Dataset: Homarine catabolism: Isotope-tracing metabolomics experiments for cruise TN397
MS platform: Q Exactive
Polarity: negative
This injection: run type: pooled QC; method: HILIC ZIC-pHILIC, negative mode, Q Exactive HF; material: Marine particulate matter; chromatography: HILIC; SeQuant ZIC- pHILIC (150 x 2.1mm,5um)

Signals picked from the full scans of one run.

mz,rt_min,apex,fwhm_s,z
129.030,0.95,5.9e4,28,-
189.089,0.95,5.3e4,8,-
227.202,0.95,4.6e4,11,-
61.001,0.98,4.3e5,6,-
61.027,0.98,1.1e5,16,-
157.011,0.99,5.0e4,7,-
80.011,1.01,5.1e4,14,-
222.970,1.01,4.7e4,16,-
213.074,1.02,8.2e4,5,-
336.328,1.02,8.1e4,14,-
249.178,1.02,5.9e4,27,-
115.003,1.02,5.2e4,6,-
139.062,1.02,4.6e4,13,-
249.183,1.04,4.7e4,5,-
115.006,1.05,4.7e4,26,-
61.004,1.10,1.5e5,11,-
235.121,1.10,9.0e4,78,-
248.767,1.10,8.1e4,20,-
105.982,1.10,5.7e4,23,-
164.065,1.10,5.1e4,17,-
115.014,1.10,5.0e4,10,-
159.030,1.10,4.7e4,8,-
111.055,1.12,5.4e5,37,-
193.073,1.12,6.1e4,12,-
126.066,1.12,4.7e4,12,-
132.019,1.12,4.2e4,4,-
473.283,1.13,5.8e4,26,-
106.097,1.13,4.5e4,14,-
311.169,1.15,5.1e4,11,-
196.062,1.16,6.4e4,10,-
61.001,1.18,4.1e5,5,-
205.073,1.18,4.4e4,10,-
227.105,1.18,4.3e4,9,-
229.085,1.21,4.7e4,8,-
223.074,1.22,4.8e4,13,-
200.057,1.24,5.2e4,4,-
401.028,1.24,5.1e4,7,-
429.073,1.24,4.8e4,8,-
213.073,1.25,8.3e4,4,-
129.030,1.25,4.2e4,10,-
96.959,1.27,4.9e5,58,-
351.045,1.27,2.5e5,7,-
365.061,1.27,1.2e5,8,-
265.148,1.27,7.7e4,12,-
379.077,1.27,7.3e4,6,-
337.015,1.27,7.2e4,5,-
241.084,1.27,4.2e4,13,-
301.048,1.28,2.6e5,6,-
315.064,1.28,2.0e5,6,-
273.186,1.28,1.7e5,11,1
61.005,1.28,1.4e5,18,-
251.202,1.28,9.4e4,11,-
239.067,1.28,7.9e4,8,-
325.202,1.28,5.4e4,12,-
137.054,1.28,5.3e4,12,-
225.186,1.30,1.9e5,10,-
221.155,1.30,1.4e5,14,-
239.129,1.30,1.3e5,6,-
329.080,1.30,5.9e4,6,-
227.202,1.31,2.1e5,12,-
287.033,1.31,1.3e5,6,-
359.223,1.31,9.8e4,10,-
267.197,1.31,7.0e4,11,-
387.170,1.31,6.2e4,8,-
331.059,1.31,5.5e4,5,-
239.113,1.31,4.9e4,24,-
147.067,1.33,5.4e5,39,-
108.056,1.33,3.8e5,61,-
172.062,1.33,3.3e5,12,-
146.071,1.33,3.3e5,12,-
237.036,1.33,3.1e5,5,-
289.181,1.33,2.8e5,8,1
317.213,1.33,1.9e5,10,-
200.094,1.33,1.7e5,21,-
146.035,1.33,1.6e5,26,-
142.040,1.33,1.6e5,7,-
165.078,1.33,1.6e5,19,-
174.067,1.33,1.4e5,14,-
213.089,1.33,1.4e5,25,-
203.093,1.33,1.3e5,5,-
223.170,1.33,1.1e5,8,-
117.045,1.33,1.0e5,39,-
139.050,1.33,9.9e4,13,-
179.057,1.33,8.4e4,25,-
275.202,1.33,7.8e4,9,-
170.047,1.33,7.7e4,15,-
230.105,1.33,7.6e4,12,-
249.186,1.33,7.0e4,10,-
201.089,1.33,6.9e4,28,-
158.035,1.33,6.6e4,12,-
239.140,1.33,6.5e4,10,-
200.057,1.33,6.2e4,5,-
197.154,1.33,5.8e4,7,-
178.062,1.33,5.8e4,16,-
353.010,1.33,5.7e4,6,-
215.009,1.33,5.3e4,15,-
117.091,1.33,4.6e4,9,-
187.098,1.33,4.3e4,11,-
90.009,1.34,4.8e5,13,-
171.067,1.34,4.6e5,39,-
96.056,1.34,4.1e5,28,-
162.067,1.34,3.5e5,7,-
177.078,1.34,3.1e5,31,-
116.024,1.34,2.9e5,21,-
108.019,1.34,2.8e5,37,-
144.056,1.34,2.8e5,61,-
333.208,1.34,2.7e5,13,-
173.083,1.34,2.7e5,60,-
291.197,1.34,2.4e5,9,-
161.083,1.34,2.1e5,26,-
119.060,1.34,2.0e5,32,-
309.171,1.34,1.7e5,9,-
158.046,1.34,1.6e5,26,-
190.073,1.34,1.5e5,7,-
202.073,1.34,1.4e5,17,-
117.020,1.34,1.3e5,5,-
146.046,1.34,1.2e5,13,-
156.056,1.34,1.2e5,20,-
115.029,1.34,1.1e5,31,-
273.003,1.34,9.5e4,5,-
158.072,1.34,9.4e4,26,-
215.165,1.34,8.3e4,15,-
187.073,1.34,8.3e4,23,-
176.082,1.34,8.2e4,57,-
331.192,1.34,8.2e4,17,-
307.192,1.34,7.9e4,15,-
337.239,1.34,7.9e4,10,-
194.043,1.34,7.1e4,5,-
169.051,1.34,6.8e4,10,-
251.051,1.34,6.5e4,5,-
237.089,1.34,6.0e4,25,-
191.057,1.34,4.6e4,6,-
222.970,1.34,4.3e4,5,-
185.154,1.36,3.0e5,8,-
269.212,1.36,1.2e5,12,-
205.123,1.36,1.0e5,7,-
401.088,1.36,1.0e5,9,-
265.181,1.36,9.0e4,5,-
211.073,1.36,7.5e4,24,-
241.144,1.36,6.6e4,5,-
335.187,1.36,5.8e4,8,-
249.178,1.36,5.3e4,5,-
323.223,1.37,1.0e5,11,-
305.176,1.37,9.3e4,12,-
213.186,1.37,7.0e4,9,-
139.017,1.37,6.6e4,5,-
329.128,1.37,6.4e4,4,-
179.071,1.39,1.8e5,7,-
263.165,1.39,1.5e5,10,-
349.202,1.39,1.3e5,17,-
187.133,1.39,1.0e5,9,-
313.181,1.39,9.9e4,11,-
203.013,1.39,7.7e4,5,-
162.982,1.40,5.5e5,6,-
118.991,1.40,2.2e5,5,-
143.035,1.40,8.8e4,17,-
119.048,1.40,6.2e4,8,-
99.055,1.40,5.4e4,36,-
119.043,1.40,5.0e4,5,-
253.145,1.40,4.8e4,7,-
183.138,1.42,6.8e4,7,-
243.197,1.42,6.8e4,7,-
61.036,1.42,6.5e4,6,-
201.149,1.42,5.6e4,7,-
241.181,1.42,5.2e4,8,-
375.218,1.42,4.3e4,10,-
69.008,1.44,3.8e5,31,-
173.118,1.44,2.1e5,8,-
377.234,1.44,1.6e5,11,-
109.051,1.44,1.5e5,14,-
166.062,1.44,1.1e5,12,-
169.123,1.44,1.1e5,12,-
309.208,1.44,1.0e5,11,-
213.149,1.44,7.8e4,7,-
148.952,1.44,7.7e4,5,-
315.161,1.44,5.7e4,13,-
123.584,1.44,4.9e4,12,-
313.145,1.45,1.1e5,9,-
347.187,1.45,9.0e4,19,-
227.149,1.45,4.4e4,15,-
199.097,1.47,1.6e5,6,-
173.005,1.47,1.4e5,7,-
165.091,1.47,1.3e5,5,-
151.062,1.47,1.3e5,28,-
204.089,1.47,1.0e5,60,-
228.089,1.47,9.3e4,50,-
97.003,1.47,7.1e4,9,-
134.894,1.47,5.3e4,21,-
114.055,1.47,4.4e4,19,-
155.107,1.48,1.6e5,7,-
73.016,1.48,1.5e5,54,-
221.082,1.48,1.2e5,7,-
199.134,1.48,1.1e5,11,-
68.024,1.48,8.2e4,7,-
365.197,1.48,5.5e4,12,-
177.091,1.50,4.2e5,6,-
351.218,1.50,1.6e5,11,-
205.159,1.50,1.5e5,257,-
319.140,1.52,4.7e5,7,1
225.007,1.52,2.0e5,7,-
